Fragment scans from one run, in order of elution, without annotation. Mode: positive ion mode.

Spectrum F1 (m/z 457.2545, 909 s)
**medium [5 to 30%]** 126.053 182.084 185.165 187.107 199.186 209.132 229.127 229.153 360.065
**large [over 30%]** 245.114

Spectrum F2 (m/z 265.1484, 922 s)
**medium [5 to 30%]** 93.073 103.054 112.086 116.074 121.085 129.105 130.085 132.083 171.067
**large [over 30%]** 120.081

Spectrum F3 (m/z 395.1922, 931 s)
**medium [5 to 30%]** 103.056 110.071 136.075 164.106 173.125 188.072 229.154 230.136 311.161
**large [over 30%]** 128.106

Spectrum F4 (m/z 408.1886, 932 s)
**medium [5 to 30%]** 110.023 132.104 211.107
**large [over 30%]** 141.103 166.087 183.114 187.108 188.071 212.090 229.120

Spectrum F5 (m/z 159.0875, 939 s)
**medium [5 to 30%]** 89.040 98.963 104.051 131.072 132.078 133.086 142.064
**large [over 30%]** 115.056 117.058 130.065

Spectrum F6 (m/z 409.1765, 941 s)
**small [up to 5%]** 129.101 136.076 147.065
**medium [5 to 30%]** 118.065 144.081 146.059 159.091 189.073 205.098
**large [over 30%]** 188.071

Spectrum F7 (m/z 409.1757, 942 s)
**medium [5 to 30%]** 112.089 120.081 129.103 136.074 146.060 148.057 201.123 205.096 245.115
**large [over 30%]** 188.071

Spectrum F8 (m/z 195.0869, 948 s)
**large [over 30%]** 106.027 107.087 112.999 116.968 118.060 127.055 134.085 147.071 151.053 165.813

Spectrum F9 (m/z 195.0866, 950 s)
**large [over 30%]** 89.942 123.088 136.095 151.054 167.072 169.071 176.884 177.055 178.067 180.071

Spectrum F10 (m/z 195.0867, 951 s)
**large [over 30%]** 116.968 118.047 151.055 151.096 152.063 167.076 168.079 178.065 179.054 193.076

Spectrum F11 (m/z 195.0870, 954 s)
**medium [5 to 30%]** 90.037 96.078 114.952 123.026 168.069 170.062 178.065 179.058 193.085
**large [over 30%]** 195.091

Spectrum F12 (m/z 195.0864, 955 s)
**medium [5 to 30%]** 116.965 131.959 180.085
**large [over 30%]** 63.934 130.060 140.022 151.050 177.058 178.067 179.079

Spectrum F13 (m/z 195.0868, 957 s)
**medium [5 to 30%]** 100.929 107.074 117.045 120.041 166.066 169.065 177.053 179.075
**large [over 30%]** 151.052 178.064

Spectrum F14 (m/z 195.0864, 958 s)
**large [over 30%]** 93.060 116.967 118.054 135.049 146.058 151.053 169.065 177.055 178.066 179.066

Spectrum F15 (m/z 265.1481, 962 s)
**medium [5 to 30%]** 103.054 104.061 116.075 121.085 131.049 165.073 166.088 175.121 245.064
**large [over 30%]** 120.081

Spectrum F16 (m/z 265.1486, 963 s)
**medium [5 to 30%]** 102.950 103.054 116.067 121.085 131.049 147.069 160.081 206.092 219.152
**large [over 30%]** 120.081

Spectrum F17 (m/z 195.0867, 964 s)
**large [over 30%]** 92.048 117.044 120.958 141.064 142.048 151.060 167.068 169.064 178.066 179.070

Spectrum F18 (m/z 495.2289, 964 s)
**medium [5 to 30%]** 114.091 120.083 129.102 136.075 173.093 187.111 234.133 249.156 269.165
**large [over 30%]** 259.116

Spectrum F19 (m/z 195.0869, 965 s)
**medium [5 to 30%]** 106.070 107.050 122.062 151.062 167.069 185.074 192.072
**large [over 30%]** 150.101 178.066 179.066

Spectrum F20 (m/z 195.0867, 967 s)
**medium [5 to 30%]** 107.066 120.082 127.096 151.054 152.068 169.096
**large [over 30%]** 117.043 118.056 167.071 178.067

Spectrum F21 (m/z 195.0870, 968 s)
**large [over 30%]** 92.052 107.052 118.055 134.947 135.092 151.054 154.067 167.118 178.067 179.072

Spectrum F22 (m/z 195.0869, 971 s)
**large [over 30%]** 94.064 117.045 122.086 135.092 151.059 161.049 169.072 178.069 179.059 193.076

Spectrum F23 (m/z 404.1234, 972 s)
**medium [5 to 30%]** 97.027 98.985 119.036 137.065 213.018
**large [over 30%]** 136.062

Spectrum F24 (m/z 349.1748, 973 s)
**large [over 30%]** 120.080 129.103 149.060 153.139 187.108 202.132 225.168 227.106 310.099 347.176

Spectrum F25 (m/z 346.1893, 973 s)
**large [over 30%]** 116.068 120.081 133.084 184.077 187.109 187.148 199.179 201.122 217.129 247.131

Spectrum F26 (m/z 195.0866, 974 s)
**large [over 30%]** 114.948 118.051 126.096 139.059 148.095 168.083 177.059 178.062 178.230 193.079

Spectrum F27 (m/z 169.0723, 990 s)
**medium [5 to 30%]** 106.056 108.069 116.059 116.094 120.067 121.076 134.061 142.064 158.964
**large [over 30%]** 115.055

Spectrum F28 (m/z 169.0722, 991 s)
**medium [5 to 30%]** 108.070 116.056 121.076 134.027 141.059 143.068 158.070
**large [over 30%]** 115.054 142.065 169.076

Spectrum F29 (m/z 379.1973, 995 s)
**medium [5 to 30%]** 115.096 120.082 160.095 166.083 169.100 198.111 199.108 216.123 259.166
**large [over 30%]** 114.092

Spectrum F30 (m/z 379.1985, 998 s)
**medium [5 to 30%]** 115.095 120.081 121.083 150.090 160.095 175.086 198.116 216.122 217.121
**large [over 30%]** 114.092

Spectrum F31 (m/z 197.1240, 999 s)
**small [up to 5%]** 111.090 171.072
**medium [5 to 30%]** 98.059 124.112 154.074 155.080 168.081 178.066 194.083
**large [over 30%]** 195.092

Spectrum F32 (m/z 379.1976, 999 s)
**medium [5 to 30%]** 118.088 120.081 169.096 200.071 213.095 213.160 216.121 235.108 295.168
**large [over 30%]** 114.092

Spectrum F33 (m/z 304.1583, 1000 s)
**medium [5 to 30%]** 130.066 132.083 143.072 144.082 146.061 170.059 172.067 189.072
**large [over 30%]** 159.094 188.070

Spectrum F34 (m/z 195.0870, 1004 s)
**medium [5 to 30%]** 179.067
**large [over 30%]** 92.049 93.059 117.045 118.053 151.056 154.076 168.079 177.059 178.064

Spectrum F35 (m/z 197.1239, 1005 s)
**medium [5 to 30%]** 98.060 124.110 126.077 141.142 151.054 153.069 154.074 178.068 194.084
**large [over 30%]** 195.091

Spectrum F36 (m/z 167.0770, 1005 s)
**medium [5 to 30%]** 103.054 107.061 108.069 122.083 134.052 136.077 162.032
**large [over 30%]** 121.076

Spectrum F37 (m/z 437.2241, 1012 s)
**large [over 30%]** 110.070 120.083 121.063 126.055 183.153 189.096 200.065 229.157 268.128 326.203

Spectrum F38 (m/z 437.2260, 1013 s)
**large [over 30%]** 98.059 129.102 157.132 167.082 211.190 229.156 230.148 235.119 238.109 263.144

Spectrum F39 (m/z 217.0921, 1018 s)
**medium [5 to 30%]** 103.051 115.054 121.078 128.051 130.065 132.082 143.072 145.087 155.063
**large [over 30%]** 144.081

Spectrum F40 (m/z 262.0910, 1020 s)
**medium [5 to 30%]** 126.055 136.056 177.082 188.113 216.068 218.079 245.075 259.320
**large [over 30%]** 217.077 219.093

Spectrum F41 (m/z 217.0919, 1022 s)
**medium [5 to 30%]** 103.051 115.055 117.072 127.054 128.064 132.080 143.073 155.061 164.910
**large [over 30%]** 144.081

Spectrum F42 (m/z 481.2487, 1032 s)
**large [over 30%]** 110.072 120.079 130.065 132.082 188.075 192.102 243.075 243.130 285.090 319.139

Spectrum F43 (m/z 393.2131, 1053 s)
**medium [5 to 30%]** 112.075 129.110 141.100 149.023 160.095 227.172 230.139 231.168 273.181
**large [over 30%]** 128.107

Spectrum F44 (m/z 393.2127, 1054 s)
**medium [5 to 30%]** 120.082 160.096 165.108 185.164 194.120 212.126 230.141 231.139 248.144
**large [over 30%]** 128.107

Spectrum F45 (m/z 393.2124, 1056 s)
**medium [5 to 30%]** 102.059 120.080 136.080 149.023 156.104 165.111 227.175 230.136 244.119
**large [over 30%]** 128.107

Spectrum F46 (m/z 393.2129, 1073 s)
**medium [5 to 30%]** 129.110 212.129 216.123 230.140 231.141 231.171 273.180 309.182
**large [over 30%]** 114.091 128.107

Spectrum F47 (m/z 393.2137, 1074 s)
**medium [5 to 30%]** 114.091 120.082 129.111 156.068 160.096 212.131 230.140 273.181 309.180
**large [over 30%]** 128.108

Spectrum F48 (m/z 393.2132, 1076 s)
**medium [5 to 30%]** 118.082 156.067 160.098 164.107 227.174 230.138 273.181 309.180
**large [over 30%]** 114.091 128.107

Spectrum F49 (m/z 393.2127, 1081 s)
**medium [5 to 30%]** 96.080 115.095 132.100 145.074 149.023 150.091 174.115 273.175
**large [over 30%]** 114.092 216.125

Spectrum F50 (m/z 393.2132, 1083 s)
**medium [5 to 30%]** 132.103 149.026 150.090 156.067 156.103 174.113 212.126 273.178
**large [over 30%]** 114.092 216.124

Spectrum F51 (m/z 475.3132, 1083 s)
**medium [5 to 30%]** 142.048 144.101 185.095 227.082
**large [over 30%]** 129.100 159.091 183.149 229.152 263.138 360.194

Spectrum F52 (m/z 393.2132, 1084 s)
**medium [5 to 30%]** 115.095 142.086 150.094 174.113 198.109 201.124 216.123 227.174 309.180
**large [over 30%]** 114.092

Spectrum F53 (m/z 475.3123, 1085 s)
**medium [5 to 30%]** 129.106 181.100 183.115 212.072 230.140 244.094 248.143 299.171
**large [over 30%]** 263.140 360.196

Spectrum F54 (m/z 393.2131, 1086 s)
**medium [5 to 30%]** 120.081 128.106 132.101 149.023 174.113 181.113 212.123 216.121 234.131
**large [over 30%]** 114.091

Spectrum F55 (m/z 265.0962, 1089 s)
**medium [5 to 30%]** 167.062 185.076 193.074 205.081 207.091 219.093 235.079 247.086 265.096
**large [over 30%]** 206.085

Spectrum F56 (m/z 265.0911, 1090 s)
**medium [5 to 30%]** 167.064 185.070 208.096 220.096 235.078 248.090
**large [over 30%]** 206.085 207.092 219.092 247.088

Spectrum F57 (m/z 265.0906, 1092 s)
**medium [5 to 30%]** 185.071 205.078 207.089 209.110 235.089 248.091
**large [over 30%]** 167.063 206.084 219.091 247.088

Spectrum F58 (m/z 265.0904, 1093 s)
**medium [5 to 30%]** 120.082 167.062 185.072 208.098 213.065 220.099 248.089
**large [over 30%]** 206.085 207.092 247.088

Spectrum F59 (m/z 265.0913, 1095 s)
**medium [5 to 30%]** 120.079 123.051 147.059 167.065 185.070 207.088 219.092 248.098
**large [over 30%]** 206.083 247.086

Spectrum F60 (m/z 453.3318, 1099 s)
**medium [5 to 30%]** 182.154 226.192 326.281 337.229 417.321
**large [over 30%]** 100.112 209.166 210.149 336.229 435.333

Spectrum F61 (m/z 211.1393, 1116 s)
**medium [5 to 30%]** 99.063 113.073 126.078 137.071 155.077
**large [over 30%]** 98.061 114.090 138.128 153.066 154.074

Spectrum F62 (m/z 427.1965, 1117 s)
**medium [5 to 30%]** 144.067 152.076 166.087 216.123 244.093 261.164 307.166 343.170
**large [over 30%]** 114.092 208.097

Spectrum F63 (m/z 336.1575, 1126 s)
**medium [5 to 30%]** 119.030 123.079 137.065 138.074 148.062 161.047 174.115 249.068
**large [over 30%]** 136.062 204.125

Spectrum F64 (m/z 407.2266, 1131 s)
**medium [5 to 30%]** 129.111 130.071 132.106 164.107 166.087 174.115 230.137 246.183 294.123
**large [over 30%]** 128.107

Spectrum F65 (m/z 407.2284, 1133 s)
**medium [5 to 30%]** 100.111 129.110 135.086 164.105 174.109 230.141 307.200 318.166 323.195
**large [over 30%]** 128.107

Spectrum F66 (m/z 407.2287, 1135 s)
**medium [5 to 30%]** 120.082 129.111 164.105 182.110 196.133 212.131 230.138 287.202 323.199
**large [over 30%]** 128.108

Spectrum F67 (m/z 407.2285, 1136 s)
**medium [5 to 30%]** 100.113 110.095 129.106 134.050 155.114 205.995 212.128 230.136 287.196
**large [over 30%]** 128.107

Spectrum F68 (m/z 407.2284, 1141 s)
**small [up to 5%]** 126.056 129.109
**medium [5 to 30%]** 100.112 164.106 174.111 212.127 230.139 241.193 287.199
**large [over 30%]** 128.107

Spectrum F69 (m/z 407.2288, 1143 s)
**medium [5 to 30%]** 115.040 129.111 156.068 164.104 174.110 212.128 241.194 245.187
**large [over 30%]** 128.107 230.139

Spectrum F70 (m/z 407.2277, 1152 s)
**medium [5 to 30%]** 100.114 126.060 129.109 144.077 230.135 248.147 258.136 279.114 405.143
**large [over 30%]** 128.107

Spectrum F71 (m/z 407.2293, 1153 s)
**medium [5 to 30%]** 110.097 129.108 156.067 174.112 212.126 230.138 248.153 287.195 323.194
**large [over 30%]** 128.107

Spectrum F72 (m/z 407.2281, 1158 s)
**medium [5 to 30%]** 120.080 144.070 164.108 212.129 230.139 231.144 245.191 248.152 287.199
**large [over 30%]** 128.108

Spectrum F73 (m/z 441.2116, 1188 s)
**medium [5 to 30%]** 120.079 129.112 194.122 208.096 212.129 230.140 248.146 321.183 357.175
**large [over 30%]** 128.107

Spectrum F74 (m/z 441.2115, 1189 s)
**medium [5 to 30%]** 129.109 162.094 166.087 208.095 212.126 230.138 248.149 321.179 357.186
**large [over 30%]** 128.107

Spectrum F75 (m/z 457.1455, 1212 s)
**large [over 30%]** 156.087 197.045 214.154 222.100 226.094 241.121 277.234 339.127 365.111 383.126

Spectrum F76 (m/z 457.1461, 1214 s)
**medium [5 to 30%]** 142.124 169.049 181.084 184.098 226.106 251.910 374.211 438.768
**large [over 30%]** 365.108 383.122

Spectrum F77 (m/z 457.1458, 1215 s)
**large [over 30%]** 156.101 285.042 293.217 295.123 339.131 341.090 365.111 372.179 383.123 384.128

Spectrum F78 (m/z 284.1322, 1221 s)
**small [up to 5%]** 101.964 130.131 144.046 171.066
**medium [5 to 30%]** 115.054 131.069 132.084 159.092 170.061
**large [over 30%]** 130.065

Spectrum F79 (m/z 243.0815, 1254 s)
**medium [5 to 30%]** 103.053 116.049 130.066 173.093 182.073
**large [over 30%]** 145.078 170.071 172.088 198.067 216.078

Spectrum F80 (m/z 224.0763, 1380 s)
**medium [5 to 30%]** 125.039 125.971 152.049 180.065 182.075 197.072 207.055 208.062
**large [over 30%]** 179.061 181.077

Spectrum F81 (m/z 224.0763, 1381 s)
**medium [5 to 30%]** 116.974 126.966 128.048 152.049 180.061 181.076 197.071 198.076 207.056
**large [over 30%]** 179.061

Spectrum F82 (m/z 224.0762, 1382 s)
**medium [5 to 30%]** 152.050 153.047 180.064 196.088 197.070 207.052 207.081 208.055
**large [over 30%]** 179.061 181.076

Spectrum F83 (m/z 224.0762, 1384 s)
**medium [5 to 30%]** 128.051 152.049 170.060 171.053 180.065 181.076 196.089 197.071 207.057
**large [over 30%]** 179.061

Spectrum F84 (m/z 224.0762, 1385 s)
**small [up to 5%]** 153.047 182.082
**medium [5 to 30%]** 180.064 181.076 196.086 197.072 198.076 207.056 208.053
**large [over 30%]** 179.062

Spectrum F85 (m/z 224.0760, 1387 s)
**small [up to 5%]** 171.057 195.075 208.061
**medium [5 to 30%]** 152.048 153.050 180.064 181.075 197.072 207.056
**large [over 30%]** 179.061

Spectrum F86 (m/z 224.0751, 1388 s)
**medium [5 to 30%]** 113.963 118.060 152.052 181.077 182.082 196.085 197.073 207.055
**large [over 30%]** 179.061 180.064

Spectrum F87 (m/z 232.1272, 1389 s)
**medium [5 to 30%]** 116.049 144.047 146.060 160.071 162.053 175.065 201.110
**large [over 30%]** 159.069 172.074 186.093

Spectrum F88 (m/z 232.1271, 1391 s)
**medium [5 to 30%]** 120.045 160.071 176.072 187.091 232.131
**large [over 30%]** 158.059 159.068 162.056 172.076 186.093

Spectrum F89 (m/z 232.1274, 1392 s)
**medium [5 to 30%]** 130.064 158.059 160.071 162.056 172.077 173.081 175.062 186.092 187.098
**large [over 30%]** 159.067

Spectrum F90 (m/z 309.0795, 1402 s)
**medium [5 to 30%]** 205.079 206.085 207.091 217.081 235.085 245.072 247.086 264.085 281.092
**large [over 30%]** 263.083

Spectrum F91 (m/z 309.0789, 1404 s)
**medium [5 to 30%]** 111.082 181.092 207.091 208.073 232.064 235.088 236.069 264.087
**large [over 30%]** 206.084 263.081

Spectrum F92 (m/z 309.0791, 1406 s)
**medium [5 to 30%]** 121.013 193.080 207.088 217.076 234.079 235.089 264.085 281.084
**large [over 30%]** 206.086 263.082

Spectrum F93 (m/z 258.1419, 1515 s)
**medium [5 to 30%]** 158.061 159.069
**large [over 30%]** 132.043 162.056 184.076 188.071 198.092 199.094 212.107 240.142

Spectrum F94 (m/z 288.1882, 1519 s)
**medium [5 to 30%]** 123.013 129.071 160.074 173.084 184.074 271.186 273.252
**large [over 30%]** 159.069 172.078 270.187

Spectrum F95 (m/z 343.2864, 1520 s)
**medium [5 to 30%]** 109.100 183.174 241.236
**large [over 30%]** 240.233

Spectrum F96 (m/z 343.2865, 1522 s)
**medium [5 to 30%]** 183.174 241.235
**large [over 30%]** 240.233

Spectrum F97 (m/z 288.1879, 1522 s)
**medium [5 to 30%]** 160.073 173.081 184.076 186.090 198.092 229.148 271.187
**large [over 30%]** 159.069 172.077 270.186

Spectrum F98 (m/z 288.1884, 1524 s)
**medium [5 to 30%]** 159.097 160.074 183.070 185.084 199.102 212.110
**large [over 30%]** 159.068 172.076 270.186 271.189

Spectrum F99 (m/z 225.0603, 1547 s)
**medium [5 to 30%]** 107.087 128.049 154.041 180.063 181.071 197.072 207.061 208.057 212.058
**large [over 30%]** 179.061

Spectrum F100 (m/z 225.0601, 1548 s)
**small [up to 5%]** 225.063
**medium [5 to 30%]** 152.052 180.063 197.073 207.058
**large [over 30%]** 179.061

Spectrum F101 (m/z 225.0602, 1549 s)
**small [up to 5%]** 128.049 208.060
**medium [5 to 30%]** 152.048 180.063 197.070 207.056
**large [over 30%]** 179.061

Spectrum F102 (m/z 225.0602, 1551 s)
**small [up to 5%]** 152.050 153.050 171.056
**medium [5 to 30%]** 180.063 197.072 207.056
**large [over 30%]** 179.061

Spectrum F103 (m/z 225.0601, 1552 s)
**small [up to 5%]** 208.059
**medium [5 to 30%]** 152.050 180.063 197.071 207.056
**large [over 30%]** 179.061

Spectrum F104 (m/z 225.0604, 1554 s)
**small [up to 5%]** 171.058 181.075
**medium [5 to 30%]** 152.050 180.063 197.071 207.056
**large [over 30%]** 179.060

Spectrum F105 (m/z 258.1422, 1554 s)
**large [over 30%]** 132.044 158.058 159.068 160.072 174.055 175.063 183.068 184.077 196.079 212.108

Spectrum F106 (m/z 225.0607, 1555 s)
**small [up to 5%]** 170.060
**medium [5 to 30%]** 152.050 180.064 197.072 207.056
**large [over 30%]** 179.061

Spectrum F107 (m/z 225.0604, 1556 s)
**medium [5 to 30%]** 152.049 153.045 180.064 197.071 207.056
**large [over 30%]** 179.061

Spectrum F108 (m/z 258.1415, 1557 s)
**large [over 30%]** 132.043 158.062 159.066 160.077 172.078 175.062 184.079 185.079 188.110 256.304

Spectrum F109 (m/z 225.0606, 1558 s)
**medium [5 to 30%]** 152.050 180.064 197.071 207.056
**large [over 30%]** 179.061

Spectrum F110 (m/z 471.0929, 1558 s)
**medium [5 to 30%]** 111.042 116.066 158.962 248.048 249.169 265.053 269.038 273.068 396.303
**large [over 30%]** 247.048

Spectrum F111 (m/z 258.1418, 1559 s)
**large [over 30%]** 106.036 121.957 132.041 158.059 175.064 184.075 188.071 198.097 240.268 256.261

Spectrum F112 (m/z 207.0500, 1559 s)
**medium [5 to 30%]** 102.034 129.043 130.042 145.931 152.051 170.060 171.053
**large [over 30%]** 153.048 179.060 180.061

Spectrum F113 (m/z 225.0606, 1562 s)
**small [up to 5%]** 152.049
**medium [5 to 30%]** 180.064 197.071 207.056
**large [over 30%]** 179.061

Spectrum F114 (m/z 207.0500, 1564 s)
**medium [5 to 30%]** 125.036 128.048 129.045 130.041 154.047 171.059 180.062
**large [over 30%]** 152.050 153.046 179.061

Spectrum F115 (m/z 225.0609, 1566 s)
**small [up to 5%]** 152.050 197.071
**medium [5 to 30%]** 180.064 207.056
**large [over 30%]** 179.061

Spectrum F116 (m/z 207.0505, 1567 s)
**medium [5 to 30%]** 128.048 129.045 130.039 153.047 154.049 170.060 171.057 180.063
**large [over 30%]** 152.049 179.061

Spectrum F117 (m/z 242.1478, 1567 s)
**medium [5 to 30%]** 145.055 159.069 160.074 168.081 169.085 172.076 186.090 199.105
**large [over 30%]** 184.076 185.083

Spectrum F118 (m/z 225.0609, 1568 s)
**small [up to 5%]** 197.071
**medium [5 to 30%]** 152.050 180.064 207.056
**large [over 30%]** 179.061

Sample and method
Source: Pseudomonas aeruginosa
MS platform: maXis
Preparation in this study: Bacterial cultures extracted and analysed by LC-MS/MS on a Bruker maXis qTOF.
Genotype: wild type
Strain: PAO1
Data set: Paeruginosa PAO1 - PhzF2 metabolomics
Accession: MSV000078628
